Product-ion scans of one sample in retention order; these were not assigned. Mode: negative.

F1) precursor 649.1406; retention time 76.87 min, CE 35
Product m/z|I(rel)
349.9714|8
391.2729|3
397.7431|4
436.0212|3
447.4757|4
448.2750|2
478.2299|2
480.4551|5
504.4721|5
507.4474|3
524.3788|8
545.2630|9
547.1152|13
551.6285|10
569.4939|3
586.4330|4
587.2849|10
588.2065|2
595.6257|5
604.3948|25
605.6056|23
606.2377|100
608.4160|3
614.4144|5
619.6703|2
630.1190|5
631.2484|2
647.4860|2

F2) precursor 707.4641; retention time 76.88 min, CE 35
Product m/z|I(rel)
277.1589|38
279.3245|100
281.2864|2
383.0898|1
445.2994|13
447.0043|3
473.3020|2
503.5221|2
527.1264|5
571.4675|1
607.7997|1
619.4366|3
622.9456|2
647.3148|20
656.9741|1
661.4617|1
662.8078|2
680.7985|3
687.2729|7
689.4753|4
691.1527|1

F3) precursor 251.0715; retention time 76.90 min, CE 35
Product m/z|I(rel)
178.0953|7
179.0140|9
181.1528|9
207.1923|100
208.0870|84
209.0529|13
221.1701|8
222.1588|22
223.1798|97
224.2158|7
233.1840|28
235.2203|10

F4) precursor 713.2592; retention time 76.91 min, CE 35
Product m/z|I(rel)
297.1335|4
311.1495|7
312.3135|3
342.9614|3
368.1382|3
369.2444|10
370.3349|16
371.0825|9
383.3126|2
384.3972|4
385.3137|3
491.8314|3
505.1598|33
506.1849|66
507.2883|52
520.3074|20
521.3095|4
524.1650|14
525.2800|6
537.2623|28
538.3294|100
539.2378|42
551.4806|2
552.2415|4
561.9977|3
669.4336|2
699.1921|7
700.1846|8

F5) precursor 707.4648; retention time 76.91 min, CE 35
Product m/z|I(rel)
241.2757|3
277.2893|87
279.2642|100
427.5002|3
445.3760|10
447.2823|5
519.0991|1
525.1937|6
545.5375|2
554.8742|2
576.8116|1
594.6389|4
603.5128|1
617.0144|2
629.2321|3
639.0406|1
640.8001|5
643.8976|2
644.5445|2
647.2442|5
648.0253|2
661.1037|6
663.0229|7
677.1640|1
685.3559|6
688.6601|4
689.5728|11
697.9493|4

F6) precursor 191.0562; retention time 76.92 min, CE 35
Product m/z|I(rel)
58.9999|9
70.9524|8
80.9590|1
85.0441|91
86.9620|23
92.9649|52
99.0634|3
100.9686|1
109.0380|33
110.9891|47
113.0813|3
115.0326|4
118.9928|2
127.0573|90
128.9636|1
131.0431|2
143.0421|1
146.9843|21
155.1115|14
161.1598|2
171.0451|32
173.0695|100
174.1669|1
176.2172|2

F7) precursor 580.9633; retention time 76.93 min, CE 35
Product m/z|I(rel)
168.9778|18
269.0206|15
281.1634|100
296.8715|12
319.1644|20
331.1088|64
348.2504|13
381.0755|61
391.4507|9
402.2218|8
439.2272|9
493.4131|12
494.5444|11
495.2001|11
500.9174|23
507.2854|11
512.9045|13
519.5083|9
525.3759|12
534.3912|14
535.3305|42
536.6077|43
537.3205|33
544.4900|14
553.3082|11
562.5531|13
563.3642|17
563.9703|8

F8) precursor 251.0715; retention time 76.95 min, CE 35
Product m/z|I(rel)
137.1165|6
143.1077|5
149.0942|16
154.8768|7
163.1003|14
167.0540|9
176.9962|5
180.1854|4
183.1241|9
192.8934|13
195.1618|5
202.8148|6
206.0993|9
207.1102|83
207.9516|40
209.1745|11
221.9886|73
223.0551|100
224.0209|7
232.0893|8
233.1808|38
235.2432|5
235.9650|9

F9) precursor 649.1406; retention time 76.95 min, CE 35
Product m/z|I(rel)
327.2921|1
377.3842|1
407.1982|1
587.9420|3
604.4979|2
606.2126|100
608.3901|1
612.2536|2
631.5252|1
632.1901|3

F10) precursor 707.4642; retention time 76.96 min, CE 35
Product m/z|I(rel)
277.3354|61
279.2791|100
369.1391|1
371.2548|4
399.3902|1
429.3140|1
445.3680|20
447.4156|13
477.3610|2
480.0289|2
491.4407|2
547.3995|1
563.1589|3
594.8285|2
621.2090|6
623.6091|2
633.0952|4
642.8597|9
647.7709|2
659.8891|1
661.3242|3
663.1226|23
671.4730|2
687.3117|2
687.9993|1
689.1343|3
692.1550|2

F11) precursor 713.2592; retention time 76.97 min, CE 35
Product m/z|I(rel)
306.0817|3
369.1691|15
370.2585|13
371.3835|7
383.2530|3
384.1801|8
441.2937|5
505.2759|40
506.3231|100
507.3328|37
519.6718|7
520.3938|31
521.3519|9
524.5549|9
537.5040|17
538.3908|64
539.2966|45
563.1746|4
565.8684|4
568.2086|7
577.3546|6
580.3749|3
583.1956|4
671.4156|13
695.9573|5
697.4016|4
699.2088|9
700.2169|4

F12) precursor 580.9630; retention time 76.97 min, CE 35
Product m/z|I(rel)
169.1108|16
175.0956|19
279.9684|13
280.9767|99
285.9141|32
293.0559|14
295.3085|16
331.0595|80
381.0379|69
399.0613|13
414.2634|14
431.0129|23
448.1446|16
449.6967|16
493.5342|16
509.4628|19
512.3070|16
515.5240|15
519.0535|47
519.8192|25
521.5007|33
534.2549|33
536.2759|38
537.5824|74
545.4609|24
562.2381|42
563.4383|100
572.7404|20

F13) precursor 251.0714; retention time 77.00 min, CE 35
Product m/z|I(rel)
163.1938|15
181.1938|10
195.0284|12
206.0905|16
207.1179|100
208.1239|54
209.0806|22
222.1736|31
223.1142|79
224.2225|14
233.2002|12
235.1315|6

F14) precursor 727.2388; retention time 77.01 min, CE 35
Product m/z|I(rel)
255.8313|28
280.0950|4
353.3177|23
367.4028|9
395.2810|7
442.3210|6
457.4926|10
501.2435|67
515.1008|12
519.2047|30
533.2607|9
537.0906|9
551.3347|100
562.6364|4
624.6739|9
633.9549|10
639.4097|4
643.0549|11
661.8314|6
663.0215|21
681.9738|5
683.2047|33
685.4661|5
689.3127|5
695.2606|4
705.0810|7
708.6336|12
709.3682|26

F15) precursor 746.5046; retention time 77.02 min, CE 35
Product m/z|I(rel)
255.1518|72
256.2511|39
279.2199|95
415.3464|25
417.3459|10
465.4195|7
482.9924|4
489.0891|10
490.4550|33
507.3331|16
508.4129|9
509.4240|23
510.5013|21
564.1393|4
567.3229|6
597.0523|5
600.8495|4
626.1624|10
680.9426|9
682.0992|100
697.8064|4
699.8627|5
700.5290|6
702.2841|13
708.6329|5
710.3782|10
716.6465|9
728.1531|10

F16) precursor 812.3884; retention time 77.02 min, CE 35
Product m/z|I(rel)
248.1281|4
249.2499|13
253.1387|4
282.1134|84
425.1258|3
466.4050|3
468.1622|2
472.0549|2
500.3272|5
518.1220|17
561.0146|2
584.4277|2
586.3440|3
588.5368|4
688.2646|3
714.4918|2
718.1562|6
744.4979|3
750.3150|100
762.5046|4
766.1187|6
768.3152|8
776.2957|4
778.8408|2
792.8829|10
793.7564|3
794.3758|7
795.4458|2

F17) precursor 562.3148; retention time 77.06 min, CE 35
Product m/z|I(rel)
269.1050|25
431.2623|5
502.3090|100

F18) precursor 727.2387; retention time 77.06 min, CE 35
Product m/z|I(rel)
297.3409|4
306.9641|3
308.9035|10
325.1343|4
339.2688|4
341.0325|9
353.2026|7
355.2761|5
368.1652|4
371.1240|24
381.2777|4
395.1293|10
399.3177|4
409.4030|4
501.2109|100
503.2546|6
519.1606|19
533.3591|13
538.8716|4
551.1976|86
565.1332|4
643.0534|12
663.0604|14
666.6346|5
680.9076|9
682.6860|12
707.1435|4
708.9117|17

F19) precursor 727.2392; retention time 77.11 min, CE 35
Product m/z|I(rel)
214.1365|4
281.0310|5
311.1694|4
323.2357|5
327.1866|4
341.2539|3
351.1049|4
353.3007|8
367.9968|3
370.2022|3
395.2626|6
409.3021|5
457.2320|3
489.2245|3
501.1662|75
503.2446|10
515.2057|5
519.2264|17
533.2769|12
537.3058|4
551.2592|100
581.2800|3
643.1504|6
663.0067|8
666.3105|3
683.1194|11
691.4883|3
709.2426|14

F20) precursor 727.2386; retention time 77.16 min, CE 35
Product m/z|I(rel)
279.0327|13
281.2352|11
310.2009|22
324.1930|20
342.3014|14
353.1540|10
354.1679|12
396.1102|20
413.3135|13
473.6928|21
490.2498|16
501.1964|14
502.2592|100
519.2747|33
520.0334|13
533.7893|18
537.7121|30
551.2838|33
552.2792|80
555.2778|12
615.8434|10
665.4609|12
682.2176|29
683.2938|21
684.1187|28
690.3892|14
695.3292|11
709.8858|50

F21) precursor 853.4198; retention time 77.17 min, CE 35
Product m/z|I(rel)
465.1968|15
522.3507|21
548.5216|19
679.2973|22
684.4720|10
699.6354|15
707.2375|16
717.6120|10
719.5308|29
735.5018|61
745.4371|15
747.4069|10
749.3076|18
753.2565|15
755.3736|13
761.4796|30
775.5073|86
780.3732|10
787.7832|14
791.4733|46
792.4715|14
793.4661|23
797.9509|10
799.0596|9
807.0278|14
808.0274|10
830.7628|12
835.4048|100

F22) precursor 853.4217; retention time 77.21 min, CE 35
Product m/z|I(rel)
363.3359|10
487.0674|6
545.2125|7
588.5101|10
678.9532|40
717.1752|33
719.3261|18
726.1635|7
729.2778|9
735.3755|100
737.0939|25
740.9778|7
749.5344|15
753.3895|7
773.4872|17
775.2614|19
775.9032|9
779.5921|17
785.6192|7
791.3272|9
793.4175|37
794.4812|7
804.8675|9
807.6872|9
809.3756|45
812.9225|13
817.3286|33
835.4214|79

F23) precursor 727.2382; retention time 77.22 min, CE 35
Product m/z|I(rel)
340.2116|26
353.0790|23
355.2446|30
367.2451|14
371.1970|14
389.4362|30
409.2411|36
454.1611|14
479.2949|14
501.0844|86
502.2812|100
515.2515|43
516.2343|22
534.4000|59
537.4422|49
540.3077|17
551.4872|73
552.1854|79
553.6666|15
572.6041|40
591.1368|16
603.1824|14
643.9556|23
664.1160|32
669.3018|21
670.2228|14
682.0244|58
684.4716|14

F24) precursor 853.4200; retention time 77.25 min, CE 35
Product m/z|I(rel)
405.3734|16
517.8216|47
558.9200|19
563.3352|16
627.3409|17
679.2131|41
687.3912|16
702.9592|23
709.3326|53
719.4112|22
721.4459|17
725.0558|20
735.3724|90
749.6141|21
763.3928|30
764.2173|18
765.2780|22
773.3847|20
775.6992|17
791.1456|55
793.4043|40
803.3436|38
806.5496|22
807.4821|17
808.9984|44
810.0941|26
817.3219|18
835.2391|100

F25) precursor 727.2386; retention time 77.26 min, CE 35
Product m/z|I(rel)
306.0181|25
373.8953|17
396.3293|15
409.1760|17
429.0933|13
458.4665|18
460.1150|17
474.3425|20
501.1788|66
502.1825|80
519.4384|21
538.2231|23
548.2772|16
551.2325|25
552.2049|100
583.3288|13
613.9377|12
643.9443|37
660.3218|16
664.1661|19
667.5375|20
681.6091|23
682.2714|40
683.4758|14
684.2854|21
691.7497|14
706.9940|30
710.1583|67

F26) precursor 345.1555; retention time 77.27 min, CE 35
Product m/z|I(rel)
100.9851|4
124.9286|2
143.1232|4
147.0475|2
158.9456|7
160.9999|59
183.1741|100
187.1358|2
188.0478|2
210.2610|2
229.0394|2
241.1644|1
261.2200|1
264.9999|1
267.1104|4
275.3064|4
279.2383|2
281.0848|7
281.9066|6
283.0160|5
285.2566|5
301.0894|22
315.2999|1
318.0547|2
326.3824|12
327.2231|54
328.1631|8
330.2756|2

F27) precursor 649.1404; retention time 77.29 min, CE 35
Product m/z|I(rel)
223.2113|2
311.2737|1
321.2380|4
409.1649|3
477.2822|2
487.0189|1
489.2274|2
515.0662|2
525.1246|1
532.4670|2
568.1369|1
569.3913|2
586.3795|3
588.3088|2
589.2330|5
601.9912|2
603.0407|4
605.1579|100
607.1343|2
613.3228|2
628.7268|3
630.9604|1
641.7408|2

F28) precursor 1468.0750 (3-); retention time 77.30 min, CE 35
Product m/z|I(rel)
638.3016|2
1225.3079|2
1285.4569|3
1289.6223|2
1295.5076|17
1310.1405|8
1350.8651|6
1362.3296|3
1365.4391|3
1409.4990|2
1426.3053|3
1428.2183|16
1432.0504|14
1432.7738|5
1437.0688|6
1438.2477|100
1439.2164|2
1442.8290|24
1446.3827|5
1447.0385|25
1452.7517|9
1829.1666|4
1838.3479|2
1850.6573|2
1943.2205|6
1943.9034|6
1944.5739|2
1965.6223|11

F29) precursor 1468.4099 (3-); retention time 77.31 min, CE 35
Product m/z|I(rel)
1285.6908|3
1289.7957|2
1295.6591|16
1310.3156|7
1328.0925|2
1351.1211|4
1362.7688|3
1394.6342|2
1422.3976|3
1428.4166|9
1431.9856|4
1432.6050|13
1437.1556|6
1438.3861|100
1441.0680|4
1443.0646|27
1446.8328|18
1447.4735|14
1452.3009|2
1453.0321|10
1829.0710|3
1829.9025|2
1837.8826|2
1851.1869|2
1943.5692|7
1944.3829|5
1965.5687|6
1966.2590|5

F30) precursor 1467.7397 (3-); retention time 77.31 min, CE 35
Product m/z|I(rel)
1208.9700|3
1224.9200|3
1285.5034|3
1295.3496|14
1307.0576|3
1310.0005|12
1327.9541|3
1350.6125|3
1365.2422|3
1376.9523|5
1416.1844|3
1422.4320|4
1424.5490|3
1428.1608|15
1432.0840|15
1436.7821|11
1438.0591|100
1439.0092|4
1442.6940|36
1446.7775|47
1447.4879|4
1452.7504|8
1723.1761|3
1828.9542|7
1850.6823|3
1943.2538|8
1943.9044|7
1965.3746|12

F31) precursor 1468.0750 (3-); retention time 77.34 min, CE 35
Product m/z|I(rel)
1285.6016|3
1289.6063|3
1295.5403|19
1310.2192|10
1327.9731|2
1350.8457|5
1409.8783|2
1422.2477|5
1424.8274|3
1426.3634|3
1427.5590|2
1428.2933|14
1432.3358|20
1433.3068|2
1436.7167|7
1437.6101|9
1438.2391|100
1440.8619|3
1442.9249|23
1446.9235|40
1452.8540|8
1829.2263|6
1850.8546|2
1943.4008|5
1944.0743|9
1956.5385|2
1965.2086|5
1965.8707|11

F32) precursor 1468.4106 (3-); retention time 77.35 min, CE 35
Product m/z|I(rel)
1285.5186|3
1290.1475|2
1295.6936|16
1310.2155|6
1351.0176|4
1362.5583|2
1377.3730|2
1427.5636|3
1428.5895|10
1432.4598|13
1433.1241|3
1437.3580|9
1438.4460|100
1440.7830|2
1443.0868|28
1446.4312|4
1447.2318|31
1452.8807|10
1594.4941|2
1829.1765|5
1838.5038|2
1851.1188|2
1860.4474|2
1935.0468|2
1943.6705|10
1944.4939|4
1965.6477|10
1966.4764|5

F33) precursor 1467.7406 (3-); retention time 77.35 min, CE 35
Product m/z|I(rel)
1285.5212|3
1289.5459|4
1295.3127|15
1306.8469|3
1309.9813|7
1327.6754|2
1350.7725|6
1421.9519|6
1424.6149|3
1426.5386|2
1428.1390|14
1432.2313|16
1436.7601|7
1438.0837|100
1438.9962|2
1440.9979|2
1442.7739|30
1446.8737|29
1452.4681|5
1578.6920|3
1813.9889|4
1828.9025|6
1851.0909|3
1859.8563|3
1934.2670|2
1943.5477|12
1965.2882|10
1966.0548|3

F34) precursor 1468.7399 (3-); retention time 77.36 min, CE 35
Product m/z|I(rel)
1285.7090|3
1289.8376|2
1295.4231|4
1296.0785|10
1310.3534|9
1350.8658|3
1351.5626|3
1365.8718|2
1422.7273|3
1427.6339|2
1428.6603|13
1432.7594|16
1437.1700|7
1438.6244|100
1439.4376|3
1443.3275|25
1447.2863|36
1452.6505|2
1453.3580|13
1579.6118|2
1829.0354|4
1829.8962|5
1838.6208|2
1851.4684|2
1944.0475|10
1944.8596|3
1965.7511|5
1966.4750|9

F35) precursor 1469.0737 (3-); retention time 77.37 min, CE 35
Product m/z|I(rel)
1286.6364|2
1290.5641|2
1296.3748|12
1310.6387|5
1311.3314|3
1328.7085|2
1351.7213|4
1363.6254|2
1366.2972|2
1423.1049|2
1425.1763|2
1427.9528|2
1429.1268|12
1433.0684|14
1433.7523|4
1437.8346|9
1439.0988|100
1440.0226|2
1442.0668|2
1443.7203|25
1447.8180|31
1453.6997|9
1830.4037|4
1944.7516|8
1945.4700|3
1966.0890|3
1966.8417|7
1967.5341|3

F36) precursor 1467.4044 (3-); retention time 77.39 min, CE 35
Product m/z|I(rel)
1285.5509|3
1289.5366|2
1295.4877|11
1310.2469|10
1327.7943|3
1350.7803|6
1365.7969|3
1422.5177|3
1428.3483|14
1431.8766|3
1432.4860|12
1437.0514|7
1438.2745|100
1441.1251|4
1442.4004|4
1443.0619|23
1447.0811|30
1452.7946|11
1579.0333|2
1585.0863|2
1829.0367|4
1838.1031|3
1860.7214|2
1934.5626|2
1943.4949|10
1944.2899|2
1965.2555|6
1966.0157|8

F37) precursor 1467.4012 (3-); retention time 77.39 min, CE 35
Product m/z|I(rel)
1257.2125|2
1289.3993|2
1295.3491|21
1309.9373|7
1327.6658|2
1350.8031|4
1365.2585|2
1404.4812|1
1422.1910|4
1424.4330|2
1428.1553|12
1432.1061|22
1436.7942|9
1437.9924|100
1438.7567|2
1440.7366|3
1442.7539|23
1446.7611|27
1447.4229|3
1452.7010|6
1652.3036|1
1828.7303|3
1850.7240|2
1928.4999|1
1934.2668|3
1943.5256|12
1950.5243|2
1965.5629|19

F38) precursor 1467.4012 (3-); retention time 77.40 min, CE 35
Product m/z|I(rel)
1285.7522|3
1295.6687|19
1309.8164|3
1310.4271|5
1350.9965|5
1362.7227|2
1365.5070|3
1422.6042|3
1425.0067|2
1428.0319|6
1428.7430|9
1432.5615|17
1437.2177|7
1437.8585|7
1438.4667|100
1441.1031|5
1442.6470|7
1443.3256|24
1446.6190|6
1447.2310|26
1453.0865|9
1579.2100|2
1829.5687|4
1851.4615|2
1943.6417|9
1944.3365|4
1965.6521|10
1966.3927|5

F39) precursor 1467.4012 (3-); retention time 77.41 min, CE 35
Product m/z|I(rel)
1285.9813|3
1295.9252|15
1310.0095|4
1310.8569|6
1328.1941|2
1351.0334|5
1365.8389|3
1422.5408|3
1426.8466|5
1428.6958|14
1432.6903|17
1433.4747|3
1437.3225|7
1438.1276|15
1438.7548|100
1439.6600|3
1443.3212|31
1447.4008|36
1453.2301|17
1829.3600|4
1830.2782|2
1851.6672|3
1935.5294|3
1943.6267|4
1944.4027|9
1965.6243|3
1966.2821|10
1966.9115|4

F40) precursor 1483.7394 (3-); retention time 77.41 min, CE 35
Product m/z|I(rel)
1020.4055|14
1136.2700|18
1317.5144|33
1444.0834|32
1453.6459|100

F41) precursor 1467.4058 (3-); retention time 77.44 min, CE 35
Product m/z|I(rel)
1290.1863|2
1295.9966|16
1310.5656|14
1328.0994|2
1351.3141|4
1363.0621|2
1365.7159|2
1366.3998|2
1422.8623|5
1426.9342|2
1428.5697|16
1432.6254|11
1433.5311|4
1437.3334|5
1438.1835|17
1438.7949|100
1441.3192|2
1443.3346|28
1447.3615|25
1448.1884|2
1453.2458|13
1829.3347|2
1830.0258|3
1838.2601|2
1943.6492|3
1944.4999|11
1965.8054|5
1966.5027|11

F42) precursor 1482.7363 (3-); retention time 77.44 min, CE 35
Product m/z|I(rel)
1325.4684|38
1438.3065|20
1458.4296|100

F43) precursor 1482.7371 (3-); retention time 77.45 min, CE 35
Product m/z|I(rel)
1244.0332|24
1319.8820|80
1326.2332|78
1379.0966|47
1431.5046|25
1455.9677|100

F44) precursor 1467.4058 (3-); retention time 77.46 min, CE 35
Product m/z|I(rel)
1286.3589|2
1295.7443|3
1296.5295|13
1310.9562|9
1328.6377|4
1345.9464|2
1351.6133|4
1363.2078|2
1377.9935|2
1410.9260|2
1423.2446|3
1427.1538|3
1429.0533|12
1433.1541|18
1434.0942|2
1437.8689|7
1439.0905|100
1441.6842|2
1443.7773|30
1447.7504|38
1453.8094|10
1830.3973|4
1839.1552|2
1936.0526|2
1944.5994|11
1945.5289|4
1966.6520|8
1967.3971|4

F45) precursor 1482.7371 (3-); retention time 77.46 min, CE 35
Product m/z|I(rel)
897.9346|61
1050.9409|82
1258.4192|63
1414.3356|36
1437.7743|16
1451.5215|100
1452.9150|22

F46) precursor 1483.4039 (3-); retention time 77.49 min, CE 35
Product m/z|I(rel)
530.3009|31
567.0598|12
1105.8838|14
1306.0715|25
1432.6525|66
1438.7622|38
1444.3085|11
1458.7821|100
1966.0404|18

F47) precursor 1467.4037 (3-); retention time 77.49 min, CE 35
Product m/z|I(rel)
1295.3723|8
1299.9103|5
1303.8468|2
1306.9866|2
1309.7295|8
1327.6172|8
1350.6519|6
1365.4238|2
1379.7769|3
1414.2308|2
1421.8643|5
1424.7058|3
1426.6422|2
1428.0892|9
1432.1089|27
1436.5503|6
1437.9675|100
1440.8558|4
1442.4139|47
1443.3270|2
1446.6461|24
1452.6935|11
1584.5829|4
1593.4935|4
1828.8625|4
1859.9203|6
1943.2820|11
1965.3328|14

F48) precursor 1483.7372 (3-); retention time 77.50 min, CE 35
Product m/z|I(rel)
1376.8772|13
1431.3107|22
1456.2626|10
1509.0273|5
1839.4475|100

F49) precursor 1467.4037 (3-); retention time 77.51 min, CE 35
Product m/z|I(rel)
1286.2539|2
1290.5626|2
1296.2853|16
1310.3555|2
1311.0071|7
1328.4897|2
1351.6787|5
1410.9801|2
1423.0115|2
1425.2512|2
1427.3116|2
1429.1691|11
1433.2538|17
1437.6823|5
1439.0892|100
1441.8087|3
1443.8074|27
1447.3132|5
1447.9257|32
1453.6624|9
1829.7252|2
1830.5814|5
1839.2170|2
1852.0787|2
1944.6571|8
1945.3000|5
1966.3827|4
1967.1853|7

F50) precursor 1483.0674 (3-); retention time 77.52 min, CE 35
Product m/z|I(rel)
1462.2023|71
1629.5992|85
1988.6337|100

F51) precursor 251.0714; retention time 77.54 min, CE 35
Product m/z|I(rel)
146.0911|7
149.1134|15
163.0794|21
165.1625|10
166.8609|7
174.1864|21
175.1564|10
206.0627|7
207.1334|100
208.1144|87
215.0808|9
222.1279|57
223.1310|93
233.2011|30
235.2123|27

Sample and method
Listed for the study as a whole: Petroselinum crispum, blank sample
MS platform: LTQ-FT (Thermo Fisher Scientific)
This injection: tissue: shoot; treatment: greenhouse grown; cultivar: Paramount
Study: LC-MS analysis of parsley
